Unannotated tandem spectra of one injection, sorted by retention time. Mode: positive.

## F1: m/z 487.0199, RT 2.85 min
strong (>30%): 116.0076 86.0472 229.0411
medium (5-30%): 120.0159 372.0131 230.0408 231.0015 344.0117 258.9760 83.9951
weak (<5%): 247.0085 487.0267 197.0312 117.0118

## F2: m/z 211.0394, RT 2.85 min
strong (>30%): 211.0393
medium (5-30%): 114.0320 183.0583 187.9844 86.9938
weak (<5%): 185.0627 86.0438 119.0247 166.0303 99.0048 138.0549 142.9075

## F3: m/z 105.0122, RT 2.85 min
strong (>30%): 105.0120
medium (5-30%): 102.9962 79.0050 102.9752 76.9941
weak (<5%): 80.9883

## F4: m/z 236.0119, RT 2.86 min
strong (>30%): 166.0018 120.0170
medium (5-30%): 102.9962 121.0186 236.0094 167.0007
weak (<5%): 116.9940 190.9705 226.9720 108.0185 110.0091 167.9996 190.0305

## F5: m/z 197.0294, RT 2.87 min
strong (>30%): 197.0270
medium (5-30%): 124.0401 141.0681 147.0302 152.9851 98.0080 153.9693 163.0609 192.9216 97.0486 98.0420 150.0103 127.0309 169.0540

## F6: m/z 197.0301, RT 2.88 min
strong (>30%): 197.0303 169.0488
medium (5-30%): 153.9954 98.0040 142.0642 86.0566 157.9219 191.0243 141.0671

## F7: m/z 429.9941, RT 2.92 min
strong (>30%): 229.0429
medium (5-30%): 173.9702 428.0688 298.9620 86.0466 429.9891 427.9805 230.0446 270.9825 174.9767 183.0555 180.0132 197.0283 254.0830

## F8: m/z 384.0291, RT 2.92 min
strong (>30%): 267.0038 215.0325 86.0469
medium (5-30%): 239.0218 337.0134 154.0063 199.0442 381.9874 268.0109 226.9919 222.9973 231.0629 182.9845 166.0630

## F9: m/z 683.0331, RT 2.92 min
strong (>30%): 409.0457 683.0313 209.0601
medium (5-30%): 195.0163 237.0421 469.0073 508.0761 215.0276 441.0187 410.0460 230.0041 384.0311 155.0357 470.0140

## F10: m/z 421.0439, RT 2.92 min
strong (>30%): 151.0455 207.0107 215.0318
medium (5-30%): 208.0100 152.0473 86.0473 216.0385 136.9978 179.0257 254.9785 142.0141 192.8191 95.0061 148.9359

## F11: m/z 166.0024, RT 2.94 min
strong (>30%): 120.0167
medium (5-30%): 166.0018 102.9977 84.9124 148.9847
weak (<5%): 119.8780 120.0566 143.9204

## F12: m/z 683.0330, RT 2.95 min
strong (>30%): 230.0007
medium (5-30%): 86.0460 487.0533 355.0133 231.0047 132.9927 356.0178 217.0304 344.0125
weak (<5%): 226.9920 245.0102 454.0402 679.9572 229.0384

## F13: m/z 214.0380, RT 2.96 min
strong (>30%): 214.0377 168.0533
medium (5-30%): 126.0631 172.0463 150.0505 112.0148
weak (<5%): 169.0593 108.0190 161.9297 156.0234 115.0175 173.0397 135.0417 132.0351

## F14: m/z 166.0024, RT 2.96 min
strong (>30%): 120.0166
medium (5-30%): 166.0034 121.0200 139.0480 121.0030 84.9111 91.0042 118.9867 104.0004 80.0033
weak (<5%): 77.9859 102.9996 119.9427 153.9758

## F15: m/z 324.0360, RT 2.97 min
strong (>30%): 324.0359 179.0286
medium (5-30%): 137.0008 207.0094 116.0056 180.0301 177.9858 278.0486 150.0045 151.0434 123.0286 244.0099 151.0091 165.9819

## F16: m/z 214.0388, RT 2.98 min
strong (>30%): 214.0385 168.0549
medium (5-30%): 126.0614 172.0472
weak (<5%): 118.0255 86.0467 150.0516 116.0082 168.1069 110.0384 156.0200 197.0378 172.9467 195.0398

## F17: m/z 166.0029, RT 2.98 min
strong (>30%): 120.0160 84.9101
medium (5-30%): 102.9134 121.0183 91.0001 130.9829 143.9205
weak (<5%): 110.9965 152.9926 124.0246 126.9232

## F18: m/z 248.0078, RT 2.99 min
strong (>30%): 248.0074 202.0222
medium (5-30%): 206.0161 160.0313 184.0222 120.0186 148.9820
weak (<5%): 203.0245 102.9992 110.0014 201.0692 86.0464 144.0066 246.1207

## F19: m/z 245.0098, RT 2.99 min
strong (>30%): 86.0478 132.0336 160.0264 245.0062 184.0272 202.0309 200.0712 84.0331 116.0090 110.0024 206.0157 120.0163
medium (5-30%): 103.0096 96.0305

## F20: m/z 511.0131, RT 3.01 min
strong (>30%): 254.9897 227.0074 282.9706 129.9985
medium (5-30%): 229.0432 255.9941 86.0475 267.0033 283.9616 228.0125 374.1970 259.9681 145.9538 157.9963

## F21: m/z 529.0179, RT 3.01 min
strong (>30%): 227.0076 254.9918 282.9746 129.9969 229.0436 379.9738
medium (5-30%): 130.9992 255.9913 283.9721 380.9868 298.9647 157.9776 211.0406 229.0137

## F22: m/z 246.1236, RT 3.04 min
strong (>30%): 246.1242
medium (5-30%): 120.0143 153.9972 116.0092 217.0312
weak (<5%): 184.1228 181.0143 214.9726 209.8802 229.9574 219.0420 84.0294 125.9865 225.9023

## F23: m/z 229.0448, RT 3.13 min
strong (>30%): 229.0443 116.0082
medium (5-30%): 86.0490 168.9615 141.0058 169.0072 141.0242 147.9986 132.8956 217.9044 139.0077 210.9881 165.9770 145.8783

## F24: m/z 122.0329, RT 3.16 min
strong (>30%): 105.0132
medium (5-30%): 122.0312 79.0102 106.0161
weak (<5%): 102.9954

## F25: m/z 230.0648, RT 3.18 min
strong (>30%): 132.0333 86.0479
medium (5-30%): 133.0374 99.0273 182.0136 170.9391 211.0500 116.0053 118.0270 122.9649 212.0651 160.9821 184.0798 164.8795

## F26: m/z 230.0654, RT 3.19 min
strong (>30%): 86.0493 132.0370
medium (5-30%): 116.0095 155.0051 224.9582 194.8677 132.0150 153.0277 181.0077 112.8633 211.0453 182.0059 216.9329 105.0107

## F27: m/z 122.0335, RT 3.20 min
strong (>30%): 105.0136
medium (5-30%): 106.0139 122.0327

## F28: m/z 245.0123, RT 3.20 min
strong (>30%): 245.0117 120.0201
medium (5-30%): 205.9309 241.9096 103.9969 170.9386 220.9755 116.0085 226.0860 151.0288 232.9779 102.9527 125.0019 97.0471

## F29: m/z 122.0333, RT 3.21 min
strong (>30%): 105.0133
medium (5-30%): 122.0326 106.0176 102.9981

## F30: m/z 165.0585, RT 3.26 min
strong (>30%): 138.0576 96.0297 120.0188 111.0592 82.0163
medium (5-30%): 165.0620 139.0558 84.9232 103.0071 95.0334 141.0037 148.9889 130.0062 154.0019

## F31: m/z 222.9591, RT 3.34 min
strong (>30%): 222.9561 206.9365 209.9154
medium (5-30%): 162.9975 220.0119 208.9162 205.9560 200.0758 156.9069 150.9550 190.9087 91.0033 101.8922 109.0176

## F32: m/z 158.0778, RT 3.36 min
strong (>30%): 158.0801
medium (5-30%): 90.9396 144.9630 145.9727 111.9674 87.0150 117.9309
weak (<5%): 124.9252

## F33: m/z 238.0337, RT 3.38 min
strong (>30%): 238.0309 178.0380
medium (5-30%): 136.0455 179.0477 119.0243 137.0281 150.0534 151.0114 147.9925
weak (<5%): 91.0044 158.9927 196.9619 83.0393 149.0057

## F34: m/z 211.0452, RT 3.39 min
strong (>30%): 211.0445
medium (5-30%): 138.0609 183.0606 153.9969 114.0321 194.0430 86.0464 102.9201 110.0155 129.8751 104.9802 117.9807 155.0811 195.9773

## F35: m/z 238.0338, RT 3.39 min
strong (>30%): 238.0341 178.0360
medium (5-30%): 136.0420 178.0105 148.0024 149.0108 179.0430 190.9660 84.9163 191.9865 207.9978 162.0116 166.0076 197.0312

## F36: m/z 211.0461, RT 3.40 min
strong (>30%): 211.0480
medium (5-30%): 86.0479 155.0763 156.0655 98.0089 152.9933 99.0119 138.0582 101.0167 115.0359 183.0545 114.0343 139.0199 188.9240

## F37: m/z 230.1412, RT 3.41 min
strong (>30%): 230.1424
medium (5-30%): 181.0096 187.8949 156.9523 161.0387 190.8725 218.9160
weak (<5%): 95.0328 107.8736 125.0089 183.8756 221.9007 116.0082 212.0351

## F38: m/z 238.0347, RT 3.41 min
strong (>30%): 178.0385 238.0340
medium (5-30%): 148.0004 179.0442 85.0172 121.0265 149.0050 78.0020 84.9147 162.0138 109.0533 108.0260 124.9597 135.0261

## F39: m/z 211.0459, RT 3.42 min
strong (>30%): 211.0456
medium (5-30%): 86.0504 183.0694 114.0350 153.9995 116.9272
weak (<5%): 143.9324 98.0078 99.0111 130.0207 163.9107 194.0228 164.9244 138.0523

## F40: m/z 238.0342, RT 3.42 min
strong (>30%): 238.0345 178.0379
medium (5-30%): 148.0008 136.0468 109.0108 149.0051
weak (<5%): 166.0093 147.8182 123.0153 198.0268 179.0404 162.0102 193.8559 137.0233

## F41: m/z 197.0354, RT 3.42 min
strong (>30%): 197.0375
medium (5-30%): 98.0103 169.0508 154.0079 174.9100 84.0342 194.9964 152.9842
weak (<5%): 124.9990

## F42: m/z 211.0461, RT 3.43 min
strong (>30%): 211.0448
medium (5-30%): 86.0487 194.0259 83.0378 168.0452 183.0636 150.9366
weak (<5%): 186.8987 98.0068 114.0374 138.0592 153.9977 153.9726 149.8678

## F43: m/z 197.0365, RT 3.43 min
strong (>30%): 197.0368
medium (5-30%): 121.0264 153.9979 169.0502 150.0373 174.8874 153.0001 111.0332 125.9915 137.0057 98.0171 110.0153 120.0097 124.0509

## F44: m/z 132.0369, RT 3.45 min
strong (>30%): 86.0487
medium (5-30%): 128.9763 85.9785 90.8989 103.0014

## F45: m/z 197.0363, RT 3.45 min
strong (>30%): 197.0369
medium (5-30%): 152.9919 124.0520 153.9967 150.0546 80.0057 141.0685 120.0210 121.0252 155.0001 119.9184 151.9056 124.9759 76.8875

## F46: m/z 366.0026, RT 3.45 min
strong (>30%): 203.0109 251.0385
medium (5-30%): 320.9387 366.0046 136.0088 357.8586 233.0082 186.0004 221.9653 204.0123 110.0211 215.9338 252.0427 122.0220

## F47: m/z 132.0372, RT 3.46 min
strong (>30%): 86.0499
medium (5-30%): 132.0366 106.9689 102.9995

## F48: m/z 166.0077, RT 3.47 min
strong (>30%): 120.0211
medium (5-30%): 84.9134 132.9457 121.0245
weak (<5%): 135.0055 116.9201 130.9742 91.0061 138.9125 162.9860 106.9985 125.9270 143.9286

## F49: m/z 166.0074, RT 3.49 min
strong (>30%): 120.0198 166.0072
medium (5-30%): 130.9872 84.9112 120.9198 148.9857 152.9035 84.0350 130.9327 102.9119 148.9681 161.9287 148.9366 79.0098

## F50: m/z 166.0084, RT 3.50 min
strong (>30%): 120.0208 84.9125
medium (5-30%): 166.0065 106.9967 148.9851 103.0014 108.9905 139.0538 120.9259 130.9827 142.8993 135.9018 121.0492 129.9228

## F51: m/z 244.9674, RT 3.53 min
strong (>30%): 244.9676
medium (5-30%): 120.0216 188.9192 105.0113 150.9778 170.9612 186.9479 194.9406 203.9411 98.0118 116.0088 181.8926 193.0432 154.0029

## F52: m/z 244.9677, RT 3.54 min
strong (>30%): 244.9688
medium (5-30%): 120.0224 217.0341 154.0021 207.0362 228.9314 114.9993 223.9013 115.9957 152.0399 148.0341 145.9663 144.9071 205.0376

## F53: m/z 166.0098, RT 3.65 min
strong (>30%): 120.0218
medium (5-30%): 166.0093 84.9133
weak (<5%): 130.9867 148.9864

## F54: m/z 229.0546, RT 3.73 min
strong (>30%): 229.0550
medium (5-30%): 181.0174 208.0366 158.9807 110.0126 205.9204 204.8851 211.0142 212.9461 216.9812 191.0071 107.0333 210.0423 182.0358

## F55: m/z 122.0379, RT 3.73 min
strong (>30%): 105.0183
medium (5-30%): 122.0368 106.0210

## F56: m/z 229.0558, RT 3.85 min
strong (>30%): 229.0546
medium (5-30%): 126.0012 180.9839 187.0090 197.0374 164.9349 205.0118 84.0016 183.0349 180.9267 181.0200 183.0744 117.9022 171.0262

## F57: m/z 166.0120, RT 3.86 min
strong (>30%): 120.0240 166.0118
medium (5-30%): 84.9161 130.9864 103.0062 121.0269 148.9924
weak (<5%): 102.9284 147.0265 113.9692

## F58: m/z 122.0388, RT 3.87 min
strong (>30%): 105.0185
medium (5-30%): 122.0383 106.0233 103.0043

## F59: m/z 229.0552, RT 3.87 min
strong (>30%): 229.0543 181.0166
medium (5-30%): 181.8992 80.9066 171.9436 182.0348 153.0001 86.0509 194.9793 210.0029 207.9097 116.0183 220.9954

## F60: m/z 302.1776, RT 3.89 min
strong (>30%): 302.1732
medium (5-30%): 106.0353 88.0287 212.7735 292.9142 258.1819 272.8198 145.9449 184.9758
weak (<5%): 259.1459 267.0049 135.9458 151.9982 174.9594

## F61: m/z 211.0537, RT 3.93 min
strong (>30%): 211.0550
medium (5-30%): 86.0525 183.0755
weak (<5%): 114.0381 125.9283 138.0636 87.0565 209.0374 197.0290 84.9934 123.0610 185.0305 188.9604 194.0250

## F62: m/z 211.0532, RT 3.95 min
strong (>30%): 211.0536 86.0536
medium (5-30%): 138.0659 183.0670 154.0046 152.0688 114.0358 125.0120 84.9168 135.9734 155.0830 184.8585 87.0550
weak (<5%): 149.0413

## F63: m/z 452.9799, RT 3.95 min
strong (>30%): 452.9788
medium (5-30%): 249.0731 360.3515 372.0069 204.8930 132.9020 358.0805 366.8045 84.0011 392.8449 169.0156 136.0021 332.7461 340.0060

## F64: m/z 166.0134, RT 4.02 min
strong (>30%): 120.0251
medium (5-30%): 84.9120 166.0104 117.1444 153.9059 95.0347 138.0267 148.9965 121.0258 161.9379
weak (<5%): 148.9272

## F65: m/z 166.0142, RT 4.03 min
strong (>30%): 120.0255 84.9171
medium (5-30%): 166.0142 125.9301 143.9330 162.9944 154.8759 161.9995
weak (<5%): 144.9914

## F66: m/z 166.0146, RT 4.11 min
strong (>30%): 120.0253
medium (5-30%): 166.0146 84.9154 121.0314 148.9459 143.9340 127.9670
weak (<5%): 103.0085 120.9284 125.9295 138.9354 97.9479 130.9894 161.9735

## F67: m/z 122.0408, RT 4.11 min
strong (>30%): 105.0210
medium (5-30%): 122.0402 106.0294 109.9624
weak (<5%): 79.0131 104.0078

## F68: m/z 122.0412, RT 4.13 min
strong (>30%): 105.0206 122.0403
medium (5-30%): 106.0235 79.0155

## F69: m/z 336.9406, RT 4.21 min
strong (>30%): 336.9394
medium (5-30%): 302.9968 280.0150 120.0299 257.9261 228.9454 254.9148 290.8300 163.0154 237.8858 246.8795 273.0004 312.8649 122.0394

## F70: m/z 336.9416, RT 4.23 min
strong (>30%): 336.9408
medium (5-30%): 268.7946 257.9059 294.8472 144.9988 260.0447 288.9663 312.9918 278.6978 289.0143 218.9460 230.8945 284.9085 313.9919

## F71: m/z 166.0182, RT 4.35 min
strong (>30%): 120.0286
medium (5-30%): 166.0175 103.0072 84.9187 121.0299
weak (<5%): 149.0015

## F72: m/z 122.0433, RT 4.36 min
strong (>30%): 105.0216 122.0438
medium (5-30%): 106.0261 78.9804
weak (<5%): 104.0119 103.0111 80.9926 79.0154

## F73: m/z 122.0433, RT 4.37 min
strong (>30%): 105.0221
medium (5-30%): 122.0446 103.0092 79.0153 106.0263

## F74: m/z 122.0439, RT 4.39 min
strong (>30%): 105.0220
medium (5-30%): 122.0434 103.0066 106.0249
weak (<5%): 79.0127 80.0182

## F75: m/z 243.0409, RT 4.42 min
strong (>30%): 243.0410
medium (5-30%): 219.9410 136.9867 217.0528 234.0371 128.9303 214.9482 171.9155 172.8862 218.9078
weak (<5%): 201.0891

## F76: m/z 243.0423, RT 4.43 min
strong (>30%): 154.0147 154.9048 158.9294 149.9009 174.9407 98.0134 186.8246 129.9462 187.0113 178.9013 221.9075 217.0406
medium (5-30%): 84.9171

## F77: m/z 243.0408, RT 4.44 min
strong (>30%): 120.0296 194.9510 99.0690 185.0830 141.8957 85.0608
medium (5-30%): 157.9508 98.0167 86.0562 222.0186 197.0491 227.0939 182.8648 126.9480

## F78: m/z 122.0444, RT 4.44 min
strong (>30%): 105.0220
medium (5-30%): 122.0443 106.0265 79.0152
weak (<5%): 80.8834 103.0049 115.9535

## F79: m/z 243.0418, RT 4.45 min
strong (>30%): 154.0105 132.0457 215.0559 197.0523 186.9358 218.0228 132.9619 178.9324 148.9959 198.0544 202.0640 195.9602 216.8743 152.9958

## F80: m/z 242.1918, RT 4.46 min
strong (>30%): 242.1893
medium (5-30%): 98.0164 226.0116 182.9528 84.0027 100.9478 120.0273 147.0546 223.0831 85.0633 86.0527

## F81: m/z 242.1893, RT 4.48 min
strong (>30%): 242.1894
medium (5-30%): 148.9525 85.0596 208.0237 125.0814 197.0435 154.0091 131.0609 196.9424 186.9292 179.9504 214.9514 156.9523 222.8095

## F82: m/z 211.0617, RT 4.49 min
strong (>30%): 211.0631
medium (5-30%): 86.0567 114.0438 155.0977
weak (<5%): 154.0115 170.9634 197.0783 113.0075 169.0339 108.0469 84.9198 99.0120 184.0725 97.9454

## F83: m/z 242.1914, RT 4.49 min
strong (>30%): 242.1937
medium (5-30%): 98.0199 110.0120 85.0609 228.0515 166.9144
weak (<5%): 170.9155 225.0375 184.9564 174.9227

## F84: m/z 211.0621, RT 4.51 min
strong (>30%): 211.0625
medium (5-30%): 86.0545 114.0431 138.0670
weak (<5%): 99.0195 143.9365 161.8974 127.0283 183.0747 130.8770 188.8950 151.0148 193.0699

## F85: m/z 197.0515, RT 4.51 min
strong (>30%): 197.0534
medium (5-30%): 169.0685 98.0204 171.0795 154.0845 173.0070 194.9303 174.9149 124.0592 154.0070 182.0450

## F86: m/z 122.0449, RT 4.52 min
strong (>30%): 105.0242 122.0450
medium (5-30%): 106.0270
weak (<5%): 104.0099 79.0119 95.0066

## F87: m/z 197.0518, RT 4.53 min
strong (>30%): 197.0497
medium (5-30%): 154.0105 98.0188 180.0038 141.0804 124.0639 136.0188 100.0249 134.9549 136.8759 169.0678 172.9093
weak (<5%): 157.0433

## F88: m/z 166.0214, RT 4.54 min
strong (>30%): 120.0309 84.9185
medium (5-30%): 143.9393 166.0180 106.8626 144.9945 103.0105 104.9877 121.0405 130.9860 149.0433 152.0624 148.0191 125.9311

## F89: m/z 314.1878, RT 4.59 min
strong (>30%): 314.1903
medium (5-30%): 284.1877 288.9859 160.0003 265.1555 90.0126 109.0573 168.9286 268.2167 285.1966 81.0350 86.0141 192.8093 244.7827

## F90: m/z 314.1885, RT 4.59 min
strong (>30%): 314.1870
medium (5-30%): 296.1886 95.0439 284.1927 83.0244 278.1791 139.0516 279.1596
weak (<5%): 297.1827 86.0583 268.8316 286.1859 296.0919 104.9846

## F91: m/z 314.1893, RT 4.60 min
strong (>30%): 314.1896
medium (5-30%): 296.1821 293.7492 81.0360 284.1860
weak (<5%): 84.9185 98.0522 186.9117 254.7792 297.1734 307.9656 196.9345 289.0586 309.9623

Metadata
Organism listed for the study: Homo sapiens
Mass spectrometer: maXis
Study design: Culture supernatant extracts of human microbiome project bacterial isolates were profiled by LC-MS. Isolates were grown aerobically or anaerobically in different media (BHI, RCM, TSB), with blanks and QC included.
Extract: SPE, 100% methanol elution
Material: culture supernatant
Medium: tryptic soy broth
Strain: Bacteroides sp. 3 1 19
Method: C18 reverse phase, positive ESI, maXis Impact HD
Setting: aerobic
Project: HMP cultures full set
